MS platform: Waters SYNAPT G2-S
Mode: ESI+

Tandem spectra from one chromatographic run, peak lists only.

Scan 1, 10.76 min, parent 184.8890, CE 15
102.0339 : 68, 123.8458 : 57, 131.0610 : 100, 147.9315 : 50, 171.0919 : 93
173.1005 : 90

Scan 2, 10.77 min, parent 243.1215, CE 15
103.0282 : 33, 120.0817 : 51, 124.0867 : 36, 172.0823 : 38, 175.1222 : 33
176.0685 : 100, 177.9271 : 40, 186.0641 : 71, 230.0958 : 80

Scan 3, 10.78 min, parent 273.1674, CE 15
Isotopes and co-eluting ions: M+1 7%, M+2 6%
100.9381 : 33, 123.0675 : 39, 124.0839 : 29, 136.0905 : 25, 163.0764 : 49
194.8731 : 27, 196.1091 : 31, 200.8012 : 100, 233.1268 : 32, 273.1679 : 65

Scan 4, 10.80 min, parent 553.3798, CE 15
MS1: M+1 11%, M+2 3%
119.1137 : 12, 208.8890 : 11, 211.8049 : 14, 236.8401 : 12, 307.2029 : 20
343.8430 : 11, 407.6644 : 11, 424.2144 : 11, 473.3893 : 16, 553.3788 : 100

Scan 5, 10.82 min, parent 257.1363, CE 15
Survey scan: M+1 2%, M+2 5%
129.0422 : 68, 130.0671 : 58, 171.0917 : 97, 183.1064 : 55, 188.1137 : 45
199.1195 : 65, 213.1126 : 100, 215.1000 : 52, 218.0769 : 74, 227.1187 : 45

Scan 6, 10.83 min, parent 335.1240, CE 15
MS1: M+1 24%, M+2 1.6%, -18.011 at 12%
131.0604 : 57, 171.1307 : 100, 184.8889 : 54, 184.9780 : 79, 198.9944 : 79
213.1253 : 54, 331.0988 : 68

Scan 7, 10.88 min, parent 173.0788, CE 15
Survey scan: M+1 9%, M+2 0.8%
106.1117 : 61, 115.0557 : 100, 117.0572 : 65, 127.0541 : 61, 136.0582 : 59
145.0759 : 90, 149.8422 : 63, 156.8297 : 55, 161.0964 : 55, 166.0492 : 90

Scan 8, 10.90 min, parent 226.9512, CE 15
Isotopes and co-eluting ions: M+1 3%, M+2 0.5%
105.0456 : 32, 118.0670 : 26, 144.0809 : 29, 156.0845 : 48, 171.0936 : 100
171.1997 : 76, 185.1296 : 38, 188.1228 : 28, 201.1349 : 26, 213.1094 : 45

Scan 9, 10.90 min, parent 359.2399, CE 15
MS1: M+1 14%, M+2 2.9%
158.0309 : 7, 185.1108 : 10, 193.9872 : 7, 203.0027 : 7, 267.8270 : 14
280.0303 : 9, 294.8923 : 9, 303.1424 : 12, 356.3330 : 8, 359.2397 : 100

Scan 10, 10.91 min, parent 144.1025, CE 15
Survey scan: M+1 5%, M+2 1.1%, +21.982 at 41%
103.9576 : 50, 105.0570 : 94, 105.9527 : 54, 115.0510 : 63, 131.0498 : 39
144.1041 : 100

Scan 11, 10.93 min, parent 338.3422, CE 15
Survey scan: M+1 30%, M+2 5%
120.0794 : 75, 121.1006 : 86, 130.1371 : 100, 181.1220 : 98, 184.1426 : 86
198.1498 : 77, 200.8045 : 77, 251.2325 : 86, 273.7825 : 91, 338.3463 : 91

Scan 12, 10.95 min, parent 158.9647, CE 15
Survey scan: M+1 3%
115.0557 : 70, 116.0625 : 100, 130.0621 : 55, 142.0663 : 50, 145.0660 : 53
145.0783 : 63

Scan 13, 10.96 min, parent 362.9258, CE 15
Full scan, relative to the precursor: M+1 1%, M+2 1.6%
115.9121 : 47, 116.1341 : 72, 184.8869 : 47, 199.0980 : 47, 226.8923 : 100
268.3020 : 78, 293.7182 : 72, 310.7120 : 50, 321.1520 : 62

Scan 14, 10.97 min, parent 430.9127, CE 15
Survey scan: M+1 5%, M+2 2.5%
106.9498 : 24, 158.9644 : 100, 162.8983 : 23, 210.1145 : 22, 227.9562 : 42
239.2106 : 22, 261.8723 : 34, 325.9871 : 20, 330.0912 : 33, 388.0770 : 36

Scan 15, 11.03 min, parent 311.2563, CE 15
102.9195 : 97, 105.0691 : 65, 161.0224 : 61, 193.9984 : 45, 208.1138 : 100
211.1167 : 48, 296.1395 : 65

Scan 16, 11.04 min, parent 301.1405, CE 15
148.1116 : 92, 205.1367 : 60, 212.1046 : 88, 216.1095 : 64, 232.2943 : 88
266.8741 : 64, 274.1290 : 100

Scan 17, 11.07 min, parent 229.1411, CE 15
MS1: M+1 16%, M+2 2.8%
116.0500 : 73, 120.0554 : 71, 125.9892 : 53, 135.0017 : 100, 140.0379 : 56
173.9855 : 62, 174.0184 : 71, 218.9243 : 56, 219.1475 : 84, 229.1377 : 95

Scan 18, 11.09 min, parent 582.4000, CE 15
136.8304 : 12, 174.9366 : 19, 228.2049 : 12, 310.9104 : 8, 312.8808 : 9
361.2542 : 12, 412.8947 : 13, 491.8691 : 10, 560.6849 : 11, 582.3946 : 100

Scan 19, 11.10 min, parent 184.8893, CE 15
108.0665 : 61, 126.0911 : 44, 130.0645 : 100, 138.1066 : 56, 148.0820 : 53
172.0999 : 39

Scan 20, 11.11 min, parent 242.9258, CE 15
124.0855 : 88, 130.0642 : 100, 137.0836 : 45, 147.0913 : 29, 158.0940 : 29
170.0945 : 27, 173.1172 : 43, 184.0765 : 55, 227.1228 : 59, 230.1424 : 45

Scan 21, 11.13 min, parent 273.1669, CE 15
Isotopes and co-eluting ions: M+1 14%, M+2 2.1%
119.0731 : 25, 126.9469 : 29, 132.0756 : 41, 147.0738 : 28, 149.9617 : 33
185.8830 : 48, 243.3026 : 33, 243.8981 : 35, 262.0996 : 31, 273.1668 : 100

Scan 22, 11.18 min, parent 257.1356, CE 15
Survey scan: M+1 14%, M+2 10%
157.0690 : 34, 161.1074 : 39, 164.1209 : 39, 167.0833 : 52, 185.1147 : 34
216.1402 : 66, 232.0451 : 34, 239.0578 : 64, 257.1346 : 100

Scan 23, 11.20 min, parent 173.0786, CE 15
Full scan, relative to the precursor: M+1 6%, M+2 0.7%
102.0593 : 57, 116.8680 : 71, 117.0593 : 68, 118.9470 : 69, 120.0176 : 63
133.0532 : 86, 136.0870 : 71, 144.0782 : 100, 147.1656 : 71, 155.9607 : 69

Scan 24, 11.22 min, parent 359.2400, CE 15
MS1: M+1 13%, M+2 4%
119.0869 : 7, 179.1334 : 15, 233.9763 : 4, 253.7523 : 5, 259.7232 : 3
345.1839 : 3, 345.9050 : 5, 347.8827 : 4, 359.2414 : 100

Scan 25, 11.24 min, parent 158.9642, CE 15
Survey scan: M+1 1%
113.0377 : 46, 115.0552 : 44, 118.0633 : 31, 133.0633 : 73, 146.0713 : 87
147.0815 : 100

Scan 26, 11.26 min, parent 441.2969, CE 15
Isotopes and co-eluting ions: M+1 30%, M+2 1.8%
117.9525 : 58, 202.9771 : 67, 209.2645 : 69, 258.9788 : 54, 335.1032 : 96
342.9556 : 65, 356.7616 : 100, 367.1349 : 74, 372.2901 : 80, 380.8105 : 69

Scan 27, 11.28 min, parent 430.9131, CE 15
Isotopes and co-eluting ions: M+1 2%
128.9912 : 48, 138.0988 : 59, 158.9630 : 100, 184.8903 : 46, 226.9479 : 41
228.9537 : 26, 229.0033 : 31, 279.2520 : 31, 318.1353 : 28, 390.2016 : 58

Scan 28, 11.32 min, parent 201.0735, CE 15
120.0697 : 73, 146.0865 : 67, 147.0760 : 85, 147.9011 : 48, 165.8860 : 45
174.0935 : 100, 174.1281 : 45, 184.0561 : 48

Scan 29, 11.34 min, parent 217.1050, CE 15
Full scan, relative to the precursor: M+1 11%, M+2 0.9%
103.9509 : 61, 110.0710 : 75, 150.9842 : 63, 160.0871 : 57, 162.8682 : 51
176.0835 : 53, 177.1142 : 67, 177.1437 : 55, 178.9395 : 53, 193.1436 : 100

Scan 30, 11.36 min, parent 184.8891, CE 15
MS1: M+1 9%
130.0676 : 48, 131.0584 : 62, 156.0861 : 100, 159.1000 : 62, 170.0977 : 36
171.1021 : 95, 172.0898 : 50

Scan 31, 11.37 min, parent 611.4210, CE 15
216.8024 : 9, 216.9266 : 11, 251.0684 : 11, 267.0026 : 21, 281.0523 : 11
364.8804 : 11, 419.7503 : 19, 493.0820 : 11, 533.2679 : 10, 611.4245 : 100

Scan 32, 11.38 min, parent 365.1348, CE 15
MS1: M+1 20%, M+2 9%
106.9538 : 48, 224.0025 : 52, 251.0890 : 52, 253.0948 : 100, 267.1667 : 66
308.0831 : 52, 316.2977 : 76, 336.7602 : 90

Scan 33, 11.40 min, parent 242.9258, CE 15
104.9673 : 57, 105.0519 : 38, 116.8959 : 100, 120.0265 : 67, 144.1638 : 36
148.0880 : 38, 163.0988 : 35, 202.0969 : 37, 223.0284 : 36, 229.8499 : 58

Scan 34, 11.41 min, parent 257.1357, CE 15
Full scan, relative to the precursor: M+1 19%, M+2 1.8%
117.0593 : 38, 131.1712 : 80, 136.0900 : 51, 147.1022 : 100, 154.0643 : 35
159.0957 : 44, 202.1321 : 51, 202.1575 : 62, 203.1508 : 62, 257.1386 : 47

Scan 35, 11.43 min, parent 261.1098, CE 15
116.0118 : 48, 118.0639 : 54, 142.0065 : 66, 150.0551 : 51, 177.1146 : 83
178.0960 : 66, 198.1167 : 100, 217.0885 : 43, 222.1512 : 51, 243.1354 : 43

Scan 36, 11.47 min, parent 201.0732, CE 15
108.0660 : 43, 122.0690 : 32, 130.0633 : 100, 146.0969 : 57, 161.0952 : 87
170.0955 : 89, 171.0045 : 43, 174.1083 : 42, 176.1183 : 62, 185.0759 : 58

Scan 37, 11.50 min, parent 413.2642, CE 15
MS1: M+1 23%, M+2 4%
162.9962 : 77, 185.1339 : 37, 210.9744 : 35, 213.1156 : 100, 248.0588 : 44
345.2354 : 35, 357.1487 : 44, 357.1875 : 88, 358.1523 : 42, 413.2649 : 60

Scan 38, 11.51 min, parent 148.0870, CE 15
105.9548 : 36, 120.2249 : 29, 131.0597 : 17, 148.0870 : 100

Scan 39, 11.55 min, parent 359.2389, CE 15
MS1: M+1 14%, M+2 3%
136.1089 : 5, 159.0573 : 6, 222.9061 : 3, 285.1113 : 4, 295.7542 : 9
300.1497 : 4, 315.1463 : 4, 321.1497 : 5, 327.2096 : 4, 359.2393 : 100

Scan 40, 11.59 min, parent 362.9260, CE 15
137.9314 : 91, 188.8369 : 69, 202.0016 : 100, 204.9056 : 63, 210.8579 : 56
236.2096 : 57, 252.8129 : 63, 315.6664 : 54, 326.7702 : 62, 346.8642 : 57

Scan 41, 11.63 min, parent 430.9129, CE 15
135.0048 : 54, 158.9641 : 96, 176.9723 : 77, 226.9546 : 58, 326.8343 : 100

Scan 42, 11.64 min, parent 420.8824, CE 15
141.0849 : 68, 150.9336 : 76, 153.0984 : 64, 158.9692 : 76, 252.1094 : 72
311.0740 : 64, 321.1373 : 80, 355.1487 : 100

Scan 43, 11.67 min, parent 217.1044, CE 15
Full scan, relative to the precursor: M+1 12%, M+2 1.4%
123.0627 : 88, 138.0985 : 49, 154.8199 : 72, 159.9184 : 49, 161.1091 : 74
163.8616 : 46, 199.2184 : 48, 201.1138 : 100, 205.8469 : 49, 208.9028 : 75

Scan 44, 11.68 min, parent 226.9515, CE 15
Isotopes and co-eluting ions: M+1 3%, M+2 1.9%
109.0708 : 46, 113.0600 : 66, 115.0531 : 42, 125.9820 : 73, 132.0788 : 41
155.0612 : 44, 168.0804 : 58, 172.0704 : 100, 172.0888 : 44, 201.1232 : 41

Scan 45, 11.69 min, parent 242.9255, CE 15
133.8942 : 50, 135.0998 : 40, 149.1008 : 54, 167.0677 : 40, 171.0849 : 81
183.0398 : 52, 195.9849 : 35, 200.0392 : 100, 201.0125 : 44, 229.0967 : 65

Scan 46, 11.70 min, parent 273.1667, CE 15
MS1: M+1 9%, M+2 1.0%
106.0685 : 9, 121.0753 : 8, 152.0819 : 10, 164.1053 : 10, 171.0825 : 25
172.0895 : 16, 176.0532 : 9, 190.1587 : 10, 258.1883 : 20, 273.1665 : 100

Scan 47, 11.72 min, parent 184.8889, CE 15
114.1190 : 75, 122.8683 : 69, 124.0575 : 67, 125.1019 : 64, 128.0505 : 89
128.9826 : 50, 130.0667 : 100, 131.0610 : 58, 139.9197 : 75, 144.1412 : 81

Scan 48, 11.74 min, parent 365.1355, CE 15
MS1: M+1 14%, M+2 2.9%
110.8682 : 27, 110.9320 : 36, 122.0817 : 31, 194.9607 : 27, 195.1874 : 31
297.0642 : 48, 307.1281 : 39, 322.3102 : 27, 345.9206 : 30, 365.1365 : 100

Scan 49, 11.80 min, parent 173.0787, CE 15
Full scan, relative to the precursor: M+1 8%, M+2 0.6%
109.1294 : 98, 118.0570 : 66, 119.8926 : 100, 145.8139 : 82, 154.0596 : 89
154.8736 : 78, 157.0762 : 82, 159.1069 : 89, 159.1322 : 76, 167.8741 : 67

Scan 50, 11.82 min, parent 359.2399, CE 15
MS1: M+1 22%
187.0288 : 3, 238.7594 : 5, 268.8506 : 3, 277.9985 : 5, 300.1196 : 3
313.1973 : 6, 314.1945 : 7, 326.8384 : 5, 350.3698 : 5, 359.2397 : 100

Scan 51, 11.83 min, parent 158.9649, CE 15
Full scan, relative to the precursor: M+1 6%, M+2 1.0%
117.0451 : 68, 119.0575 : 100

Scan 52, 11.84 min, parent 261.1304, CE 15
124.0880 : 100, 146.0713 : 64, 173.0793 : 54, 191.1188 : 75, 217.1645 : 54
220.1495 : 54, 221.0738 : 54

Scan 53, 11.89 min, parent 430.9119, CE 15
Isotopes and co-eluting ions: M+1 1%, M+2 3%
125.0979 : 29, 144.9294 : 44, 158.9647 : 100, 226.1415 : 37, 226.9547 : 43
251.0462 : 30, 261.0921 : 21, 279.3501 : 21, 283.8710 : 20, 393.3009 : 27

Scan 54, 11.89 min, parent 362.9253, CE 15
170.1514 : 45, 195.1033 : 66, 224.1051 : 100, 224.1115 : 40, 267.0903 : 60
294.1247 : 45, 296.2600 : 63, 297.9049 : 45, 321.2399 : 84, 322.2625 : 45

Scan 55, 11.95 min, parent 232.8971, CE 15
103.0525 : 40, 118.0624 : 100, 123.0918 : 52, 132.0840 : 35, 134.0939 : 47
146.0986 : 82, 147.0915 : 45, 162.1261 : 38, 177.0801 : 37, 203.0510 : 35

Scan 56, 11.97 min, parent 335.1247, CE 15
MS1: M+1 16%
109.0742 : 70, 134.0707 : 81, 136.0891 : 87, 171.0078 : 86, 184.8887 : 70
192.1541 : 91, 200.8602 : 91, 260.1629 : 91, 294.3106 : 83, 308.0672 : 100

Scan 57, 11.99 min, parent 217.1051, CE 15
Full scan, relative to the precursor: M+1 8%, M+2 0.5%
106.0673 : 29, 145.0891 : 45, 152.9535 : 72, 161.1008 : 29, 171.1422 : 30
172.8594 : 30, 193.1911 : 38, 202.0793 : 34, 203.9605 : 43, 217.1042 : 100

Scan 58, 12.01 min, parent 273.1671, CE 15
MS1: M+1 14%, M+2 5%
146.0955 : 27, 147.1041 : 48, 173.0805 : 19, 199.0986 : 27, 231.0784 : 44
232.8772 : 18, 273.1686 : 100

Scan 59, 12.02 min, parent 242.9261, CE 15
124.0879 : 80, 131.0850 : 98, 134.0966 : 76, 147.0941 : 67, 159.0926 : 100
172.1072 : 54, 200.0816 : 57, 203.1653 : 65, 216.1030 : 57, 226.0791 : 67

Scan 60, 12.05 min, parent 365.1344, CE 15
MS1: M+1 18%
110.9221 : 84, 192.1263 : 76, 215.7734 : 78, 220.7617 : 100, 246.9264 : 73
265.9373 : 94, 277.8676 : 88, 282.7032 : 75, 282.9816 : 76, 339.7412 : 80

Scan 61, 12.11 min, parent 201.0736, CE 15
109.0776 : 61, 135.0900 : 61, 147.0900 : 100, 147.0994 : 91, 163.0960 : 65
174.1056 : 100, 186.1041 : 96

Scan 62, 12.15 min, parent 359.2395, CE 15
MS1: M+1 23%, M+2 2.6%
119.0875 : 6, 137.0607 : 13, 169.9177 : 5, 170.1486 : 7, 247.1033 : 6
264.1909 : 5, 299.1443 : 9, 313.1981 : 14, 321.1516 : 10, 359.2401 : 100

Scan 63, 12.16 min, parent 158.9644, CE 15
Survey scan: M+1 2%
115.0559 : 100, 121.0835 : 43, 122.0682 : 38, 143.0721 : 48, 146.0850 : 52

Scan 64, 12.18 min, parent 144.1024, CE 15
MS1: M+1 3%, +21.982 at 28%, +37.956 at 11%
103.9553 : 80, 105.9541 : 42, 114.0063 : 100, 116.9435 : 78, 118.0879 : 37
120.0425 : 34, 128.9786 : 30, 134.0618 : 82, 140.8373 : 42, 144.1059 : 93

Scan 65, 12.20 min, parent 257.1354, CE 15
132.0826 : 64, 136.0862 : 83, 155.0594 : 62, 171.0928 : 100, 173.1465 : 52
202.0856 : 74, 203.0290 : 76, 211.8203 : 50, 211.9522 : 48, 212.1462 : 48

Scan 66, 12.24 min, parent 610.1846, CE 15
169.8507 : 47, 221.0854 : 100, 255.2377 : 69, 281.0489 : 91, 348.7272 : 45
355.0746 : 47, 463.2426 : 45, 497.9323 : 49, 586.3307 : 50, 589.3160 : 58

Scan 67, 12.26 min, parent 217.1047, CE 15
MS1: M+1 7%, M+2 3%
144.0763 : 36, 150.1662 : 34, 151.1261 : 100, 162.1707 : 29, 175.0412 : 39
182.2210 : 48, 192.1476 : 42, 197.1605 : 41, 202.0794 : 31, 215.1819 : 35

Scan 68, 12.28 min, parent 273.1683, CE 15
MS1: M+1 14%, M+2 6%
119.0636 : 35, 148.0872 : 29, 175.0998 : 29, 185.8914 : 36, 200.8353 : 34
218.1612 : 30, 231.1948 : 55, 232.1622 : 31, 242.0510 : 75, 273.1653 : 100

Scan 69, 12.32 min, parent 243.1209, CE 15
107.0609 : 74, 108.0278 : 66, 123.0688 : 81, 135.1388 : 77, 142.9521 : 100
190.1351 : 81, 200.1453 : 81, 231.0221 : 96, 235.2836 : 79, 240.0318 : 74

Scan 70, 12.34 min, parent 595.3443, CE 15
149.1051 : 74, 265.0428 : 53, 354.8352 : 100, 402.7057 : 86, 407.2499 : 72
431.8729 : 63, 470.3314 : 53, 537.2949 : 58, 566.3325 : 91, 595.3400 : 74

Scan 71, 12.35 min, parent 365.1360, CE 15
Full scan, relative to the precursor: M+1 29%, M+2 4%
165.8288 : 96, 199.0277 : 100, 199.1140 : 79, 261.9257 : 80, 262.0424 : 72
324.1293 : 76, 365.1353 : 96

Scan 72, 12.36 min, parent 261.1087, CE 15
106.0651 : 100, 179.0866 : 83, 180.1510 : 80, 216.0854 : 47

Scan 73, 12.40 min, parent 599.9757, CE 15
125.9383 : 47, 174.0047 : 41, 244.8485 : 35, 270.8000 : 29, 337.1014 : 39
337.8488 : 39, 486.7689 : 59, 543.1741 : 32, 556.3436 : 43, 599.9738 : 100

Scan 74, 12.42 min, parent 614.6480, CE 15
213.1274 : 54, 233.0768 : 46, 276.1570 : 63, 302.8077 : 61, 405.1393 : 68
410.7766 : 67, 436.4017 : 65, 461.2852 : 54, 573.8470 : 100, 586.2975 : 78

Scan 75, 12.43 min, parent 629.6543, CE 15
120.0017 : 42, 161.0149 : 48, 240.8579 : 45, 344.8145 : 32, 558.3412 : 46
583.7634 : 100, 585.6239 : 67, 600.3038 : 99, 601.6707 : 51, 629.6487 : 57

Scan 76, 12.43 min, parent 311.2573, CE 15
184.8921 : 56, 204.9729 : 31, 215.1243 : 35, 238.1587 : 68, 253.1436 : 100
271.1562 : 51, 304.9526 : 46

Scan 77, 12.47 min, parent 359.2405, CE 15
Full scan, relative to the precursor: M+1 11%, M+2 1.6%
149.1716 : 6, 210.0987 : 6, 214.0997 : 5, 245.0754 : 6, 268.2954 : 8
313.1962 : 4, 313.2094 : 5, 316.1450 : 5, 326.9743 : 5, 359.2404 : 100

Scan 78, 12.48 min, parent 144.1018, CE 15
103.9545 : 56, 105.0442 : 67, 130.0696 : 100, 144.1036 : 89

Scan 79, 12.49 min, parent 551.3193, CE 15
112.0134 : 98, 210.9359 : 62, 222.9093 : 67, 257.9876 : 81, 289.1394 : 62
307.0551 : 62, 429.3151 : 69, 467.2039 : 57, 522.3054 : 100, 551.3212 : 93

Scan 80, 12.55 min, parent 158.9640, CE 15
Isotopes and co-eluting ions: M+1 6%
104.0400 : 71, 130.0652 : 76, 143.0734 : 100, 145.0865 : 94

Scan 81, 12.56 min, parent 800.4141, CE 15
140.9724 : 12, 248.8740 : 11, 341.9848 : 13, 394.9413 : 17, 485.2866 : 12
545.4477 : 30, 719.4636 : 12, 750.4429 : 15, 751.4440 : 12, 800.4100 : 100

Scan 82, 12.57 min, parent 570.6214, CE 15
107.9670 : 48, 142.9410 : 100, 158.9637 : 57, 180.9604 : 79, 182.8956 : 76
185.1256 : 50, 193.0009 : 45, 223.0235 : 55, 248.9121 : 48, 311.0753 : 52

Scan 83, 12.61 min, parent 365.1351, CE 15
141.9367 : 62, 159.9229 : 84, 189.0472 : 40, 218.0382 : 67, 224.0298 : 36
276.2363 : 33, 295.8483 : 31, 301.1758 : 100

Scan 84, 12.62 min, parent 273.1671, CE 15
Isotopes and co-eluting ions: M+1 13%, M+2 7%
109.0785 : 18, 176.0637 : 12, 179.0749 : 18, 217.1825 : 16, 231.2322 : 11
251.0267 : 17, 273.1645 : 100

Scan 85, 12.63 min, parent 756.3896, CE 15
164.9220 : 18, 342.0165 : 19, 371.1506 : 20, 430.0767 : 24, 504.1071 : 23
690.3457 : 23, 705.9143 : 19, 706.9271 : 34, 707.4067 : 21, 756.4000 : 100

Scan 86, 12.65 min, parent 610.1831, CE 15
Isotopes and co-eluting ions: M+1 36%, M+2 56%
147.0673 : 23, 221.0859 : 71, 222.0885 : 15, 266.9993 : 56, 268.0008 : 16
281.0508 : 43, 283.0461 : 24, 355.0699 : 100, 356.0723 : 31, 357.0735 : 28

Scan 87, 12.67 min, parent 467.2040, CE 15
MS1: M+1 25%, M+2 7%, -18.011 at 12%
198.9630 : 100, 205.0394 : 39, 311.0864 : 51, 312.0969 : 43, 316.9770 : 32
336.1175 : 35, 355.0759 : 57, 399.1873 : 33, 425.7364 : 44, 467.2016 : 57

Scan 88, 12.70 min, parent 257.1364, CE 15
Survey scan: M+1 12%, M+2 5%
117.0474 : 79, 131.0744 : 47, 148.0885 : 100, 150.0992 : 54, 160.1096 : 44
179.0779 : 44, 187.1213 : 46, 191.9924 : 63, 201.0615 : 42, 239.1277 : 86

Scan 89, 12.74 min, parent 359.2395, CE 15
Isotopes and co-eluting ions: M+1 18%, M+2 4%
184.8876 : 14, 189.1597 : 15, 232.8685 : 8, 268.2956 : 9, 295.7899 : 18
312.2625 : 21, 316.1444 : 10, 328.7482 : 13, 352.0278 : 19, 359.2381 : 100

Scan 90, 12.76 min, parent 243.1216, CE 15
143.0568 : 29, 147.1070 : 23, 155.0664 : 21, 160.0858 : 30, 168.0766 : 25
188.0762 : 23, 213.0571 : 27, 227.1252 : 20, 231.1474 : 20, 243.1253 : 100

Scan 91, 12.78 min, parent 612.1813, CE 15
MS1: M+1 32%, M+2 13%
222.0809 : 51, 266.9987 : 42, 268.0015 : 88, 281.0547 : 63, 355.0705 : 62
355.6598 : 51, 356.0722 : 81, 357.0633 : 100, 358.0745 : 54, 518.5394 : 43

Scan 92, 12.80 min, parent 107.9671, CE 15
104.6317 : 100

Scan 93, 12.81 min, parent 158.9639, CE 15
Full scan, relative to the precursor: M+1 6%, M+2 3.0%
115.0534 : 67, 115.0768 : 100, 140.0516 : 88, 143.0755 : 49, 143.0846 : 72
144.0536 : 73, 146.0600 : 49, 146.0709 : 97, 146.0826 : 52, 147.0781 : 91

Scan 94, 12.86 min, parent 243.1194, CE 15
106.0634 : 85, 148.0870 : 85, 149.1129 : 76, 195.0619 : 58, 198.0820 : 92
212.0833 : 96, 227.1654 : 73, 243.1214 : 100

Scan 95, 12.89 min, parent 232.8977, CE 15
106.0628 : 58, 111.0925 : 61, 118.0617 : 51, 145.0780 : 61, 147.0916 : 71
147.1046 : 100, 148.1144 : 54, 161.0786 : 59, 174.1114 : 51, 192.9921 : 49

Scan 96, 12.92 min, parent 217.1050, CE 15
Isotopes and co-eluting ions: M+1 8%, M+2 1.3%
102.0495 : 96, 124.9036 : 62, 135.0903 : 100, 143.0690 : 65, 153.8631 : 98
176.1132 : 71, 177.1206 : 92, 180.8179 : 92, 182.8454 : 100, 203.1673 : 100

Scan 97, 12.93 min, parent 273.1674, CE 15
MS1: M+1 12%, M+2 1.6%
124.0879 : 76, 144.0826 : 100, 163.1177 : 55, 172.2200 : 52, 175.1234 : 76
185.0482 : 69, 234.1383 : 55, 245.9075 : 62, 258.9915 : 66

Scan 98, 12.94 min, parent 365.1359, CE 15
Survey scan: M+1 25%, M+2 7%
161.0164 : 34, 240.1376 : 24, 266.8350 : 26, 295.3542 : 34, 316.2261 : 29
327.8309 : 34, 357.0508 : 25, 365.1338 : 100

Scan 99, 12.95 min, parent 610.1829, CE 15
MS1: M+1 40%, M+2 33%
172.9310 : 29, 221.0855 : 66, 222.0877 : 39, 267.0014 : 100, 267.9994 : 59
281.0499 : 86, 282.0504 : 38, 355.0663 : 41, 356.0630 : 42, 509.7648 : 49

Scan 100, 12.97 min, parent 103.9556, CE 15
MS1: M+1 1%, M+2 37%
101.6500 : 100
